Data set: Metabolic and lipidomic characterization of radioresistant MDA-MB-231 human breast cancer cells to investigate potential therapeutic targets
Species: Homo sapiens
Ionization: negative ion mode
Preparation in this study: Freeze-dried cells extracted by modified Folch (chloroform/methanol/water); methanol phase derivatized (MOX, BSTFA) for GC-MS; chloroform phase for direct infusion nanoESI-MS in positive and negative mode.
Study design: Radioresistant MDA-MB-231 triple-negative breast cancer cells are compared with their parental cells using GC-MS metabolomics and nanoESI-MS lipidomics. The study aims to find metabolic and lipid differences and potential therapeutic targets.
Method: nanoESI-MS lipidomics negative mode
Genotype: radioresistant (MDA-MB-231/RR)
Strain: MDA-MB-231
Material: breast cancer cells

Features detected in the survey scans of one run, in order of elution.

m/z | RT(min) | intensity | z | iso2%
590.5 | 1.57 | 4.0e3 | - | -
605.7 | 1.57 | 2.8e3 | - | -
565.8 | 1.57 | 6.9e3 | - | -
718.6 | 1.57 | 6.4e3 | - | -
538.2 | 1.57 | 6.2e3 | - | -
511.1 | 1.57 | 5.0e3 | 1 | -
1062.0 | 1.57 | 3.1e3 | - | -
553.1 | 1.57 | 2.8e3 | - | -
605.2 | 1.57 | 2.7e3 | - | -
611.6 | 1.57 | 4.9e3 | - | -
534.2 | 1.57 | 4.3e3 | - | -
784.1 | 1.57 | 4.3e3 | - | -
721.5 | 1.57 | 3.3e3 | - | -
1014.8 | 1.57 | 2.8e3 | - | -
636.1 | 1.57 | 2.7e3 | - | -
538.9 | 1.57 | 6.8e3 | - | -
596.2 | 1.57 | 5.9e3 | - | -
537.8 | 1.57 | 4.8e3 | - | -
766.6 | 1.57 | 3.9e3 | - | -
836.4 | 1.57 | 3.6e3 | - | -
888.6 | 1.57 | 3.5e3 | 1 | -
818.0 | 1.57 | 3.4e3 | - | -
1068.5 | 1.57 | 3.1e3 | - | -
640.1 | 1.57 | 3.0e3 | - | -
558.4 | 1.58 | 5.7e3 | - | -
612.7 | 1.58 | 5.4e3 | - | -
761.8 | 1.58 | 5.1e3 | - | -
634.0 | 1.58 | 3.6e3 | - | -
550.8 | 1.58 | 3.5e3 | - | -
1060.5 | 1.58 | 2.7e3 | - | -
832.7 | 1.58 | 3.2e3 | - | -
512.1 | 1.58 | 3.1e3 | - | -
865.5 | 1.58 | 3.1e3 | - | -
718.8 | 1.58 | 4.7e3 | - | -
776.6 | 1.58 | 4.1e3 | - | -
816.5 | 1.58 | 3.1e3 | - | -
540.4 | 1.58 | 2.7e3 | - | -
606.8 | 1.58 | 6.9e3 | - | -
567.1 | 1.58 | 5.8e3 | - | -
590.0 | 1.58 | 5.1e3 | - | -
632.8 | 1.58 | 4.3e3 | - | -
750.6 | 1.58 | 4.3e3 | - | -
833.6 | 1.58 | 3.5e3 | - | -
632.6 | 1.58 | 3.4e3 | - | -
575.5 | 1.58 | 3.2e3 | - | -
624.4 | 1.58 | 2.9e3 | - | -
560.3 | 1.58 | 3.9e3 | - | -
534.0 | 1.58 | 3.6e3 | - | -
744.6 | 1.58 | 3.1e3 | - | -
598.5 | 1.58 | 2.7e3 | - | -
819.4 | 1.59 | 4.8e3 | - | -
575.9 | 1.59 | 4.5e3 | - | -
805.5 | 1.59 | 4.1e3 | - | -
601.0 | 1.59 | 3.9e3 | - | -
631.4 | 1.59 | 3.1e3 | - | -
810.9 | 1.59 | 2.7e3 | - | -
608.3 | 1.59 | 6.5e3 | - | -
775.6 | 1.59 | 4.0e3 | - | -
642.0 | 1.59 | 3.1e3 | - | -
783.6 | 1.59 | 3.0e3 | - | -
569.1 | 1.59 | 2.8e3 | - | -
615.9 | 1.59 | 5.9e3 | - | -
609.7 | 1.59 | 5.8e3 | - | -
762.3 | 1.59 | 3.6e3 | - | -
844.5 | 1.59 | 3.5e3 | - | -
639.8 | 1.59 | 3.2e3 | - | -
1038.2 | 1.59 | 3.0e3 | - | -
1058.4 | 1.59 | 2.9e3 | 1 | -
511.5 | 1.59 | 2.8e3 | - | -
863.6 | 1.59 | 4.4e3 | - | -
836.8 | 1.59 | 3.8e3 | - | -
666.2 | 1.59 | 3.0e3 | - | -
612.5 | 1.60 | 6.1e3 | - | -
568.2 | 1.60 | 5.6e3 | - | -
581.9 | 1.60 | 4.4e3 | - | -
551.1 | 1.60 | 3.8e3 | - | -
716.6 | 1.60 | 3.1e3 | - | -
1012.5 | 1.60 | 3.1e3 | 1 | -
1039.9 | 1.60 | 2.8e3 | - | -
722.8 | 1.60 | 2.7e3 | - | -
587.8 | 1.60 | 5.4e3 | - | -
592.4 | 1.60 | 5.3e3 | - | -
887.8 | 1.60 | 5.2e3 | - | -
580.1 | 1.60 | 4.6e3 | - | -
579.2 | 1.60 | 3.7e3 | - | -
556.3 | 1.60 | 3.4e3 | - | -
549.0 | 1.60 | 3.1e3 | - | -
820.5 | 1.60 | 3.0e3 | - | -
632.9 | 1.60 | 4.2e3 | - | -
630.9 | 1.60 | 4.0e3 | - | -
666.2 | 1.60 | 3.9e3 | - | -
1067.1 | 1.60 | 3.5e3 | - | -
722.5 | 1.60 | 4.9e3 | - | -
784.8 | 1.60 | 4.9e3 | - | -
809.4 | 1.60 | 4.2e3 | - | -
597.2 | 1.60 | 3.5e3 | - | -
1039.9 | 1.60 | 2.9e3 | - | -
844.6 | 1.60 | 2.7e3 | - | -
549.0 | 1.60 | 3.3e3 | - | -
609.2 | 1.61 | 6.9e3 | - | -
